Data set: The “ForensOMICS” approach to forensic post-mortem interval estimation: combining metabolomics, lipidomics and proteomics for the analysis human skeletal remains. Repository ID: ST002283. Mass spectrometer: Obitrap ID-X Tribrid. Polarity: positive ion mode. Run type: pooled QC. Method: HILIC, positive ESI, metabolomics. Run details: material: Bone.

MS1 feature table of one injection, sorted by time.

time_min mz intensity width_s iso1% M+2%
3.50 116.1179 2.7e5 3 - -
3.50 282.1444 2.5e5 5 - -
3.50 324.1162 1.8e5 5 - -
3.50 152.0816 1.1e5 4 - -
3.50 528.3135 1.0e5 8 - -
3.50 921.6903 7.1e4 12 - -
3.50 238.1182 6.0e4 6 - -
3.51 302.1342 2.6e5 5 - -
3.51 227.1023 1.2e5 6 - -
3.51 964.7130 8.4e4 15 40 -
3.51 254.1495 8.1e4 5 - -
3.51 700.5562 6.8e4 9 - -
3.51 311.1346 6.6e4 6 - -
3.51 554.8318 5.4e4 5 - -
3.51 511.2873 5.2e4 4 - -
3.52 572.4316 1.7e5 12 - -
3.52 592.7532 1.3e5 12 - -
3.52 901.6246 9.2e4 12 - -
3.52 483.8780 7.8e4 12 - -
3.52 113.1071 7.4e4 14 - -
3.52 270.1080 7.4e4 9 - -
3.52 214.1798 6.6e4 6 - -
3.52 199.1074 6.4e4 9 - -
3.52 383.2654 6.4e4 6 - -
3.53 288.2165 2.1e5 5 - -
3.53 682.9984 9.6e4 11 - -
3.53 138.0659 8.1e4 7 - -
3.55 111.0914 1.8e5 8 - -
3.55 276.1703 8.1e4 5 - -
3.55 467.3010 7.7e4 14 - -
3.55 651.4549 7.3e4 9 - -
3.55 578.7461 7.0e4 6 - -
3.55 401.2622 6.7e4 16 - -
3.55 562.8443 6.5e4 11 - -
3.55 775.9853 5.7e4 5 - -
3.55 945.6498 5.6e4 15 - -
3.56 295.1373 2.8e5 6 10 -
3.56 215.1386 2.4e5 5 - -
3.56 904.6917 2.3e5 11 - -
3.56 273.1552 1.2e5 6 - -
3.56 660.9852 1.0e5 9 - -
3.56 539.3833 9.0e4 16 - -
3.56 433.2835 8.7e4 12 - -
3.56 540.3297 8.1e4 9 66 -
3.56 389.2576 7.4e4 10 - -
3.56 924.1390 6.9e4 5 - -
3.56 318.2131 5.8e4 4 - -
3.56 501.3823 5.4e4 14 - -
3.57 256.1288 4.0e5 6 10 -
3.57 138.0910 1.8e5 5 - -
3.57 171.0761 1.7e5 5 - -
3.57 173.4592 9.6e4 4 - -
3.57 179.9699 8.4e4 4 - -
3.57 533.3404 8.3e4 6 - -
3.57 343.1612 7.2e4 4 - -
3.57 452.3946 6.2e4 11 - -
3.57 612.4260 6.0e4 6 - -
3.57 130.1621 5.7e4 14 - -
3.57 511.2508 5.6e4 2 - -
3.58 791.5587 3.4e5 11 47 -
3.58 712.0058 3.0e5 12 - -
3.58 344.2278 2.7e5 11 16 -
3.58 187.0574 2.5e5 5 - -
3.58 438.3788 1.2e5 11 - -
3.58 727.0244 1.1e5 8 - -
3.58 696.4368 9.9e4 13 - -
3.58 606.3686 9.8e4 11 - -
3.58 832.6345 9.4e4 13 56 -
3.58 578.4129 9.2e4 9 - -
3.58 518.3164 8.5e4 10 38 -
3.58 468.3891 7.5e4 8 - -
3.58 581.7018 6.4e4 20 - -
3.58 594.9461 6.3e4 21 - -
3.58 311.1707 5.6e4 5 - -
3.58 140.0816 5.5e4 9 - -
3.59 476.3064 3.8e5 11 - -
3.59 689.9928 3.2e5 12 - -
3.59 660.4838 2.7e5 12 - -
3.59 813.5719 2.7e5 12 92 -
3.59 564.3582 2.4e5 10 27 -
3.59 948.7179 2.0e5 11 45 -
3.59 860.6655 1.9e5 12 44 -
3.59 835.5847 1.9e5 12 96 -
3.59 778.0449 1.8e5 11 56 -
3.59 608.3847 1.8e5 12 30 -
3.59 992.7444 1.7e5 12 55 -
3.59 816.6397 1.5e5 11 47 -
3.59 728.5875 1.4e5 10 - -
3.59 772.6133 1.3e5 11 55 -
3.59 821.5688 1.3e5 12 71 -
3.59 643.4053 1.3e5 11 62 -
3.59 327.2009 1.3e5 11 - -
3.59 652.4108 1.3e5 11 - -
3.59 799.5561 1.3e5 11 99 -
3.59 858.0995 1.3e5 11 - -
3.59 712.5075 1.3e5 12 - -
3.59 665.4185 1.1e5 17 - -
3.59 584.3556 1.0e5 9 - -
3.59 920.6866 1.0e5 13 - -
3.59 876.6605 9.9e4 16 62 -
3.59 744.5824 9.8e4 12 40 -
3.59 880.1128 9.7e4 11 60 -
3.59 526.4308 9.5e4 10 - -
3.59 684.5611 9.4e4 13 - -
3.59 570.4569 9.3e4 10 - -
3.59 865.5952 9.0e4 13 - -
3.59 843.5824 8.8e4 11 - -
3.59 314.1706 8.6e4 12 - -
3.59 740.4629 8.0e4 5 - -
3.59 656.5299 8.0e4 13 - -
3.59 621.8939 8.0e4 6 - -
3.59 521.3346 7.8e4 10 - -
3.59 731.4577 7.7e4 9 - -
3.59 616.9589 7.2e4 16 - -
3.59 512.4152 6.8e4 11 - -
3.59 371.2278 6.8e4 11 - -
3.59 555.3530 6.6e4 16 71 -
3.59 793.0637 6.4e4 9 - -
3.59 753.9723 6.0e4 8 - -
3.59 923.6370 5.9e4 15 - -
3.59 819.5094 5.8e4 6 59 -
3.59 775.4834 5.6e4 9 - -
3.59 474.2906 5.5e4 9 - -
3.59 668.9829 5.3e4 16 - -
3.59 610.3708 5.2e4 6 - -
3.60 640.5350 1.3e5 11 - -
3.60 562.3427 1.1e5 8 - -
3.60 496.3039 6.1e4 6 - -
3.60 612.5036 6.0e4 12 - -
3.60 540.4467 5.3e4 19 - -
3.61 215.1023 1.2e5 5 - -
3.61 756.5335 1.0e5 16 - -
3.61 606.8705 7.8e4 10 - -
3.61 197.0918 6.3e4 5 - -
3.61 398.2034 5.7e4 5 - -
3.62 628.3821 8.5e4 7 - -
3.62 622.4401 7.0e4 10 - -
3.62 584.8570 6.0e4 12 - -
3.62 332.3307 6.0e4 17 - -
3.63 139.1227 1.0e5 5 - -
3.63 183.1125 5.5e4 11 - -
3.63 538.3448 5.5e4 12 - -
3.63 327.3811 5.4e4 21 - -
3.64 251.0999 1.5e5 5 - -
3.64 281.1240 1.5e5 5 - -
3.64 237.0842 1.3e5 5 - -
3.64 229.1179 1.3e5 5 - -
3.64 357.2244 9.7e4 6 - -
3.64 116.0703 7.7e4 9 - -
3.64 242.1132 6.8e4 28 - -
3.64 140.0703 6.2e4 12 - -
3.64 156.1380 5.3e4 8 - -
3.65 171.1489 3.3e5 350 10 -
3.65 299.1710 1.9e5 8 - -
3.65 524.3718 1.7e5 8 - -
3.65 511.8223 1.5e5 6 - -
3.65 721.5060 8.9e4 6 - -
3.65 583.4092 8.9e4 12 - -
3.65 524.3150 7.8e4 5 - -
3.65 358.2081 5.3e4 15 - -
3.66 205.9617 9.9e4 9 - -
3.66 187.1260 7.7e4 49 - -
3.67 393.2099 2.2e5 6 18 -
3.67 437.2356 2.0e5 6 - -
3.67 321.1530 1.9e5 7 - -
3.67 226.0682 1.9e5 5 - -
3.67 261.1305 1.5e5 5 - -
3.67 290.1107 1.4e5 5 - -
3.67 525.2874 1.3e5 6 - -
3.67 269.1281 1.3e5 6 - -
3.67 217.1047 9.8e4 5 - -
3.67 569.3136 9.7e4 6 - -
3.67 571.8537 9.5e4 6 - -
3.67 475.3251 9.2e4 5 - -
3.67 167.0788 7.0e4 6 - -
3.67 613.3396 6.4e4 4 - -
3.67 541.2618 6.3e4 6 - -
3.67 487.3602 5.4e4 4 - -
3.68 253.1155 2.2e5 5 - -
3.68 231.1336 2.2e5 6 - -
3.68 527.8435 1.6e5 6 - -
3.68 188.1279 1.1e5 6 - -
3.68 177.9668 1.0e5 6 - -
3.68 574.8507 8.6e4 6 - -
3.69 300.1549 1.7e5 5 15 -
3.69 322.1371 1.4e5 5 - -
3.69 122.0710 1.2e5 5 - -
3.69 268.1287 1.1e5 6 - -
3.69 219.9886 8.2e4 5 - -
3.69 225.1230 7.8e4 6 - -
3.69 186.0758 7.0e4 9 - -
3.69 197.1281 6.6e4 6 - -
3.69 672.4090 6.3e4 35 - -
3.69 237.9991 5.4e4 6 - -
3.70 349.1831 2.3e5 5 - -
3.70 305.1567 1.8e5 5 - -
3.70 481.2616 1.4e5 6 - -
3.70 453.2097 1.0e5 6 - -
3.70 215.1751 9.8e4 5 - -
3.70 497.2358 9.1e4 6 - -
